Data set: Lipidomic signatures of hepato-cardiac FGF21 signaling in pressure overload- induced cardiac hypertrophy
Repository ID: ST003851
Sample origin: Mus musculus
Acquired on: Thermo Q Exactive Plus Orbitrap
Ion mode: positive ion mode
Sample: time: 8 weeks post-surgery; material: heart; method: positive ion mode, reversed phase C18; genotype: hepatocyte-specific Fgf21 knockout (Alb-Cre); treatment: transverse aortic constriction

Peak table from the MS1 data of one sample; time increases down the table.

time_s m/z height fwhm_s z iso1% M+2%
640 285.1809 4.8e5 77 - - -
642 320.2809 5.3e5 90 - - -
644 307.2492 5.0e5 130 - - -
646 213.1680 5.4e5 90 - - -
648 198.1967 4.3e5 34 - - -
648 705.5200 4.1e5 50 - - -
649 170.1371 5.0e5 24 - - -
649 152.0709 4.1e5 9 - - -
651 224.1869 5.0e5 49 - - -
653 193.0974 4.3e5 19 - - -
655 152.1265 4.4e5 48 - - -
657 838.6337 6.5e5 15 - - -
657 236.2121 4.4e5 21 - - -
659 162.1123 6.2e5 15 - - -
661 228.1345 4.7e5 15 - - -
661 252.1788 4.5e5 86 - - -
661 157.0973 4.3e5 13 - - -
663 283.2380 4.8e5 37 - - -
663 241.1659 4.6e5 32 - - -
663 186.1279 4.3e5 36 - - -
663 308.1969 4.1e5 36 - - -
665 320.2809 4.5e5 11 - - -
668 197.1844 4.7e5 32 - - -
668 280.2212 3.9e5 15 - - -
670 242.1500 4.0e5 32 - - -
672 262.2028 4.2e5 10 - - -
674 211.1918 1.0e6 285 - - -
674 272.1758 4.5e5 15 - - -
676 185.2014 5.9e5 249 - - -
676 171.1130 5.7e5 132 - - -
676 159.1130 5.0e5 106 - - -
676 236.1397 4.4e5 34 - - -
678 162.1028 4.5e5 21 - - -
678 170.1371 4.1e5 19 - - -
680 773.6541 7.2e5 9 - - -
680 816.7204 4.8e5 19 - - -
681 259.1653 4.4e5 17 - - -
681 221.2015 4.1e5 26 - - -
683 320.2810 5.0e5 28 - - -
685 268.2383 4.6e5 56 - - -
685 197.1845 4.5e5 30 - - -
687 861.6705 6.1e5 9 - - -
687 202.1189 5.4e5 133 - - -
687 768.5529 5.3e5 9 - - -
687 238.1800 4.1e5 22 - - -
691 239.1584 5.7e5 138 - - -
691 283.2381 4.6e5 22 - - -
691 233.1287 4.5e5 60 - - -
692 293.2447 5.3e5 134 - - -
692 321.2538 4.2e5 13 - - -
694 313.2123 4.3e5 17 - - -
694 181.1450 4.2e5 13 - - -
694 284.1970 3.9e5 15 - - -
696 193.1612 4.5e5 58 - - -
696 228.1345 4.1e5 15 - - -
698 253.2217 6.1e5 336 - - -
700 198.1968 4.3e5 74 - - -
704 799.6703 7.8e5 17 - - -
704 796.5867 6.8e5 7 - - -
704 255.1815 6.4e5 277 - - -
704 187.1080 4.6e5 17 - - -
705 162.1123 6.6e5 90 - - -
705 272.2122 3.9e5 28 - - -
707 230.1865 4.8e5 65 - - -
709 795.6364 5.4e5 9 - - -
709 265.1660 3.9e5 39 - - -
711 242.2057 7.0e5 289 - - -
711 772.5867 6.5e5 11 - - -
711 543.3838 5.2e5 34 - - -
711 321.2538 4.3e5 11 - - -
713 157.0973 4.4e5 32 - - -
713 308.1969 4.2e5 37 - - -
717 244.2020 6.6e5 252 - - -
717 304.2020 5.1e5 77 - - -
717 170.1371 4.4e5 7 - - -
719 193.0974 4.8e5 50 - - -
719 181.1449 4.7e5 22 - - -
719 197.1845 4.3e5 28 - - -
720 197.2015 6.3e5 247 - - -
724 261.2425 4.8e5 73 - - -
724 162.1028 4.6e5 56 - - -
724 245.1762 4.5e5 17 - - -
730 253.2387 6.4e5 245 - - -
730 268.2383 5.6e5 50 - - -
730 223.1556 5.5e5 93 - - -
730 661.4936 5.0e5 30 - - -
730 285.3345 4.8e5 76 - - -
730 211.1556 4.3e5 35 - - -
733 283.2380 5.4e5 11 - - -
733 241.1660 4.6e5 67 - - -
735 321.2537 4.2e5 22 - - -
737 919.6913 7.0e5 11 - - -
737 295.2605 4.3e5 23 - - -
737 284.1969 4.1e5 13 - - -
739 802.6335 6.6e5 28 - - -
743 162.1126 6.5e5 41 - - -
743 262.2027 5.2e5 35 - - -
745 331.2493 5.7e5 84 - - -
745 265.2102 4.8e5 61 - - -
745 254.1500 4.7e5 69 - - -
